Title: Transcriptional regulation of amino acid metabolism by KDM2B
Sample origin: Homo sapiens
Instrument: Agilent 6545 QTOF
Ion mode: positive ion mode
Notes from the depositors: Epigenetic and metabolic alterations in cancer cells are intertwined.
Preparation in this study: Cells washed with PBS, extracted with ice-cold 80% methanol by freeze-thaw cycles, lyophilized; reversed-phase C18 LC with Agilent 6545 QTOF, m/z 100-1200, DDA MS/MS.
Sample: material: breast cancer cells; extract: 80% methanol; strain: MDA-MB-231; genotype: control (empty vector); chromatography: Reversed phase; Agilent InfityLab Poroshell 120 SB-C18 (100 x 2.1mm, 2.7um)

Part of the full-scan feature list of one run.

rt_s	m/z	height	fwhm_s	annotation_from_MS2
71	234.893	1.6e6	2
71	560.636	1.6e6	3
71	516.675	1.6e6	5
72	280.092	1.8e7	3
72	430.697	4.9e6	4
72	264.013	4.7e6	4
72	222.028	3.6e6	4
72	112.037	3.3e6	3
72	490.652	2.8e6	4
72	488.654	2.5e6	4
72	157.170	2.4e6	3
72	390.709	2.1e6	4
72	285.995	1.8e6	3
72	266.011	1.5e6	3
73	169.058	2.7e7	4	C5H10N2O3 [M+Na]+
73	191.040	9.8e6	4
73	219.026	9.6e6	5
73	175.119	9.0e6	3	Arginine, C6H14N4O2 [M+H]+
73	271.964	8.0e6	3
73	260.862	4.9e6	5
73	318.820	4.1e6	5
73	329.922	2.8e6	3
73	248.998	2.5e6	3
73	156.076	2.1e6	3
73	331.920	1.9e6	3
73	389.879	1.7e6	3
73	447.838	1.6e6	3
73	184.073	1.4e8	3	C5H15NO4P+
73	104.107	9.1e7	3
73	147.076	7.7e7	3	C5H10N2O3 [M+H]+
73	203.052	6.8e7	6
73	258.110	5.4e7	4	C8H21NO6P+
73	130.050	4.0e7	5
73	90.055	1.1e7	5
73	214.006	6.5e6	5
73	143.988	5.9e6	5
73	333.965	5.7e6	5
73	249.982	5.6e6	5
73	142.047	5.4e6	5
73	188.175	4.7e6	4	N1-Acetylspermidine, C9H21N3O [M+H]+
73	164.029	3.2e6	5
73	261.011	3.1e6	7
73	218.186	2.7e6	4
73	391.922	2.3e6	5
73	251.979	2.3e6	5
73	318.969	2.3e6	5
73	310.998	1.8e6	3
74	192.024	2.4e7	5
74	120.065	1.5e7	5
74	126.022	3.4e6	3	C2H7NO3S [M+H]+
74	320.864	3.3e6	6
74	207.998	1.8e6	5
74	145.985	1.8e6	3
74	326.013	1.7e6	5
74	304.031	1.6e6	4
75	137.071	1.7e8	3
75	148.060	1.6e8	5
75	98.985	1.3e8	4
75	162.112	7.6e7	4	C7H16NO3+
75	170.042	5.3e7	5
75	120.966	2.3e7	7
75	262.906	1.1e7	5
75	290.000	1.0e7	4
75	311.982	9.1e6	4
75	84.045	8.8e6	5
75	102.055	7.5e6	5	C4H8NO2+
75	323.011	5.8e6	5
75	409.959	4.4e6	3
75	382.865	4.0e6	4
75	131.010	3.7e6	4
75	431.941	3.4e6	4
75	152.031	3.1e6	5
75	158.922	2.9e6	7
75	453.924	2.6e6	4
75	387.977	2.3e6	3
75	383.116	2.3e6	5
75	186.016	2.1e6	5
75	360.882	1.9e6	4
75	350.105	1.6e6	3
75	118.086	2.0e7	5
75	240.924	4.9e6	5
75	309.129	3.8e6	5	C11H21N2O8+
75	198.097	3.7e6	5
75	278.880	1.7e6	5
76	114.066	2.0e7	4
76	227.124	2.6e6	3	C8H15N6O2+
77	265.111	1.7e7	9	C12H17N4OS+
77	122.071	1.6e6	5
77	129.066	5.3e6	4	C5H9N2O2+
77	310.113	4.4e6	6
77	263.145	2.8e6	3
77	154.058	1.9e6	5
78	132.077	2.1e8	4
78	146.117	1.3e7	3
78	332.094	2.4e6	6
78	196.865	1.7e6	6
79	116.071	6.2e8	4
79	231.133	4.5e6	5	C10H19N2O4+
80	138.052	2.2e7	4
80	179.048	8.4e6	3	Cys-gly, C5H10N2O3S [M+H]+
80	162.076	4.7e6	4
80	201.030	3.2e6	3
80	244.078	3.2e6	6
80	160.034	2.7e6	4
80	127.039	1.7e6	26
81	145.049	4.4e6	24	C6H9O4+
82	652.052	7.4e6	4
82	630.069	6.0e6	5
82	674.034	4.2e6	5
82	335.094	2.5e6	4
82	90.977	2.4e6	5
82	170.096	2.3e6	5
83	134.027	4.9e6	4
83	146.081	2.8e6	9	C6H12NO3+
83	296.046	1.6e6	3
84	551.966	3.2e6	8
84	608.089	2.1e6	7
84	493.983	1.6e6	3
85	428.036	3.8e7	3
85	450.019	2.1e7	3	Adenosine 5'-diphosphate, C10H15N5O10P2 [M+Na]+
85	508.002	8.7e6	10
85	529.983	7.5e6	9
85	472.000	5.9e6	3
85	324.059	5.1e6	3
85	560.079	4.6e6	3	C15H24N5O14P2+
85	194.048	3.1e6	3	C6H12NO4S+
85	577.965	2.8e6	3
85	582.060	2.1e6	3
85	346.040	1.8e6	3
85	118.086	2.2e7	3
85	198.089	7.6e6	3	C8H17KNO2+
85	131.118	7.5e6	3
85	193.064	7.0e6	3
85	128.071	4.2e6	3	C6H10NO2+
85	175.107	4.0e6	3
85	101.060	3.5e6	3
85	278.122	3.2e6	3
85	185.128	2.8e6	3
85	161.128	2.8e6	3
85	100.076	2.5e6	4
85	173.092	1.9e6	3
85	228.097	1.8e6	3
85	369.249	1.7e6	4
86	444.031	3.7e6	5
86	466.013	2.5e6	5
86	229.118	1.6e6	3
87	157.011	3.8e7	4
87	220.024	2.0e6	3
87	192.032	1.8e6	8	C6H10NO4S+
87	178.992	1.0e7	5
87	160.133	4.0e6	4	C8H18NO2+
87	325.042	2.3e6	4
87	245.113	2.1e6	3
87	347.024	2.0e6	5
88	242.641	3.9e6	5
88	167.092	3.9e6	4
88	277.102	3.4e6	7
88	200.974	1.6e6	3
89	141.066	3.6e6	4
89	244.092	1.8e6	3
90	170.042	1.0e7	4
90	207.043	3.0e6	4
90	229.025	2.8e6	3
90	106.050	2.2e6	4
92	162.076	6.8e6	3	Glutamic acid gamma methyl ester, C6H11NO4 [M+H]+
92	361.182	2.2e6	4	C13H25N6O6+
92	216.009	1.6e6	4
93	204.123	3.0e7	4	C9H18NO4+
93	348.070	2.9e7	3
93	370.051	6.5e6	4	adenosine 5'-monophosphate, C10H14N5O7P [M+Na]+
94	118.086	4.2e8	5
94	140.068	1.2e7	5
94	235.164	1.6e6	3
94	136.062	3.1e6	6
95	184.058	4.3e6	3
95	144.065	2.1e6	6
96	338.101	5.3e6	9
97	189.086	4.7e6	4
97	211.068	3.1e6	3	C7H12N2O4 [M+Na]+
97	686.099	3.3e6	3
97	352.054	1.6e6	3
98	332.561	1.0e7	3
98	184.073	2.9e6	5
98	134.117	1.6e6	3
99	664.117	2.9e7	4
99	330.072	2.2e7	9
99	971.198	5.3e6	3
99	276.118	3.8e6	5	C10H18N3O6+
99	306.129	3.3e6	5
100	308.090	1.4e9	5
100	615.174	1.0e8	5
100	179.048	5.9e6	5
101	123.055	1.1e7	9	C6H6N2O [M+H]+
101	922.254	7.4e6	4
101	233.058	3.1e6	5
101	290.080	9.7e6	6
101	340.080	3.9e6	5
101	324.085	2.1e6	5
102	280.138	1.1e7	5	C11H22NO7+
102	637.156	5.3e6	8
103	176.055	5.6e6	5
103	102.128	1.0e7	7	C6H16N+
104	150.058	1.3e8	4
104	166.053	2.0e7	7	Methionine sulfoxide, C5H11NO3S [M+H]+
104	133.032	1.8e7	4
104	104.053	5.1e6	4
104	81.017	1.8e6	6
105	170.096	2.5e6	18
105	172.040	2.1e6	4
105	219.097	5.3e6	6	C8H15N2O5+
105	98.984	1.6e6	15
105	241.079	1.6e6	4
106	148.043	2.3e7	7	C5H10NO2S+
108	129.018	2.2e6	6
109	210.061	2.8e7	6	Citric acid, C6H8O7 [M+NH4]+
109	215.016	1.1e7	5
109	344.090	5.7e6	4
109	508.002	3.2e6	22
109	193.034	2.5e6	6	Citric acid, C6H8O7 [M+H]+
110	249.090	1.9e6	4
112	470.143	3.1e7	6
112	492.125	2.2e6	5
113	170.081	5.2e7	4
113	152.070	2.4e6	4
115	123.055	4.6e7	4
115	174.160	6.8e6	6
116	274.091	3.6e6	7
117	446.083	2.0e6	9
117	424.102	3.6e7	10
118	130.050	3.9e8	6
118	259.092	6.6e7	5	C10H15N2O6+
118	152.032	2.8e7	6
118	281.074	1.5e7	5
118	203.102	3.5e6	4	C8H15N2O4+
118	147.076	2.5e6	6
118	440.097	1.9e6	10
119	84.045	1.7e7	6
119	175.107	1.8e6	4	C7H15N2O3+
119	139.050	1.7e6	4
120	425.104	5.2e6	10
121	162.076	3.0e6	5	C6H12NO4+
125	235.129	7.3e6	8
125	118.123	3.0e6	4	C6H16NO+
126	307.083	1.2e8	6
126	190.071	8.3e7	6
126	613.160	4.0e7	5
126	212.053	1.4e7	6
126	401.116	1.2e7	6
126	308.081	8.9e6	6
126	172.060	7.4e6	6
126	148.060	3.5e6	6	C5H10NO4+
126	379.134	3.0e6	4
126	228.026	2.2e6	6
127	219.134	1.5e7	4	C9H19N2O4+
127	408.197	2.3e6	3
127	113.035	2.3e6	5	C4H5N2O2+
127	245.076	1.8e6	5
130	344.058	4.4e6	6
130	162.076	1.8e6	5
131	322.077	4.6e7	5
131	437.132	3.0e6	5
133	260.196	2.3e6	4	C12H26N3O3+
133	503.150	8.4e6	4
133	320.090	7.7e6	5
133	220.081	2.6e6	6	C8H14NO6+
134	401.154	1.9e6	4
135	182.081	3.2e8	4
135	165.055	3.4e7	4
135	136.076	2.9e7	4	C8H10NO+
135	363.154	1.5e7	4	C18H23N2O6+
135	123.044	1.0e7	4
135	119.049	5.0e6	4
135	147.044	4.3e6	4	C9H7O2+
135	91.055	3.0e6	4
135	95.049	2.7e6	4
135	204.063	6.2e6	6
135	486.171	2.6e6	4
135	344.133	2.1e6	7
136	305.097	4.4e6	5
137	296.073	1.8e6	5
139	201.065	2.7e6	6
140	385.129	1.3e7	4	S-adenosylhomocysteine, C14H20N6O5S [M+H]+
140	193.068	7.9e6	4
140	401.123	3.5e6	5
140	322.107	9.8e6	4
141	338.101	8.6e6	6	C11H20N3O7S+
141	388.109	4.7e6	5
142	156.138	2.1e6	4
142	132.065	6.2e6	4
142	90.055	2.1e6	6
150	132.102	6.5e8	6
150	86.097	1.2e8	6
150	263.196	6.1e6	5	C12H27N2O4+
150	154.084	4.4e6	6
153	143.081	3.3e6	10
154	123.055	2.7e6	32	C6H7N2O+
154	220.081	2.0e6	5	C8H14NO6+
154	157.097	1.8e6	9	C7H13N2O2+
154	218.139	1.6e7	4
157	198.087	4.1e6	3
160	132.102	6.9e8	5
160	86.097	7.3e7	5
160	263.195	6.1e6	4	C12H27N2O4+
161	154.083	4.3e6	5
165	268.103	6.2e6	4
165	380.112	1.4e7	5
174	322.106	1.8e6	4
176	284.099	4.8e6	5
177	137.046	2.0e7	5
177	269.087	2.0e7	5	C10H12N4O5 [M+H]+
177	314.145	2.4e6	5
178	666.130	3.9e6	6
178	333.568	1.8e6	6
179	294.154	4.8e6	18
183	251.069	2.3e7	4
183	296.127	5.9e6	4
183	176.037	1.9e6	9	C6H10NO3S+
183	273.051	1.8e6	5
186	221.149	2.2e6	6
186	144.065	1.7e6	6	C6H10NO3+
187	261.144	1.8e6	5
188	194.048	3.4e7	5	C6H12NO4S+
188	239.106	2.1e6	5
188	216.029	2.0e6	5
194	203.139	1.5e6	4
199	499.115	3.6e6	4
204	556.137	1.9e6	4
212	251.069	1.8e6	4	C8H15N2O5S+
220	380.112	2.3e6	4
223	144.048	3.2e6	4
226	194.048	2.9e6	4
230	247.128	3.0e6	4
236	166.086	7.5e8	4
236	120.081	2.0e8	4	C8H10N+
236	103.055	1.8e7	4
236	331.164	1.8e7	4	C18H23N2O4+
236	149.060	4.0e6	4
236	131.049	4.0e6	4	C9H7O+
236	188.068	3.7e6	5
236	107.049	2.9e6	4
236	95.050	2.2e6	4
246	434.123	2.4e6	5	C16H24N3O9S+
250	328.138	3.2e6	8
253	219.133	2.0e6	4	Serylleucine, C9H18N2O4 [M+H]+
255	232.154	7.7e7	4	C11H22NO4+
255	246.144	2.0e6	4
262	159.113	1.6e6	222	C7H15N2O2+
266	237.123	1.9e6	4	C12H17N2O3+
267	203.139	5.2e6	4
271	220.118	2.4e8	5
271	265.175	6.3e6	5
271	291.172	3.3e6	7
271	202.107	3.0e6	5
271	242.099	2.7e6	5
271	319.034	1.9e6	5
272	246.114	2.7e6	6
273	100.076	1.5e6	138
273	233.149	2.3e6	4
277	247.128	2.9e6	4
278	261.144	4.2e6	4
278	233.059	3.2e6	5	C8H13N2O4S+
279	195.122	2.3e6	4
291	149.027	3.2e6	4
301	152.128	2.2e6	4	C6H18NO3+
301	253.117	2.1e6	4	Ser-phe, C12H16N2O4 [M+H]+
302	245.058	2.3e6	4	C9H13N2O4S+
309	205.097	1.6e8	5
309	409.187	8.0e6	3	C22H25N4O4+
309	146.060	2.4e6	4
310	188.070	5.3e7	5
323	253.121	2.7e6	6
323	267.134	1.8e6	4	H-Thr-Phe-OH, C13H18N2O4 [M+H]+
324	208.064	6.7e6	6
324	192.069	3.5e6	4	C7H14NO3S+
324	144.065	3.2e6	5
324	222.079	2.9e6	6	C8H16NO4S+
328	295.129	2.5e6	4
329	298.096	2.3e7	4	5'-methylthioadenosine, C11H15N5O3S [M+H]+
329	135.101	3.4e6	4
329	314.091	5.0e6	6
329	296.081	1.9e6	6
334	256.175	2.2e6	4	C10H22O6 [M+NH4]+
334	239.148	2.2e6	4
338	246.169	3.5e6	4
339	261.144	4.6e6	5	gamma-Glutamylleucine, C11H20N2O5 [M+H]+
342	231.170	4.9e6	4	C11H23N2O3+
354	115.075	6.0e7	6
354	132.102	5.8e6	6
354	97.065	4.9e6	6
357	261.144	6.7e6	4	gamma-Glutamylleucine, C11H20N2O5 [M+H]+
357	163.976	5.0e6	414
357	196.003	5.0e6	401
361	114.092	7.9e6	6	C6H12NO+
362	180.065	1.8e6	4	C9H10NO3+
362	335.105	1.6e6	4
364	159.113	1.6e6	453	C7H15N2O2+
366	88.076	5.3e6	629
377	295.128	2.0e6	4
377	442.147	2.3e6	4	folic acid, C19H19N7O6 [M+H]+
379	300.201	2.8e6	11	C12H26O7 [M+NH4]+
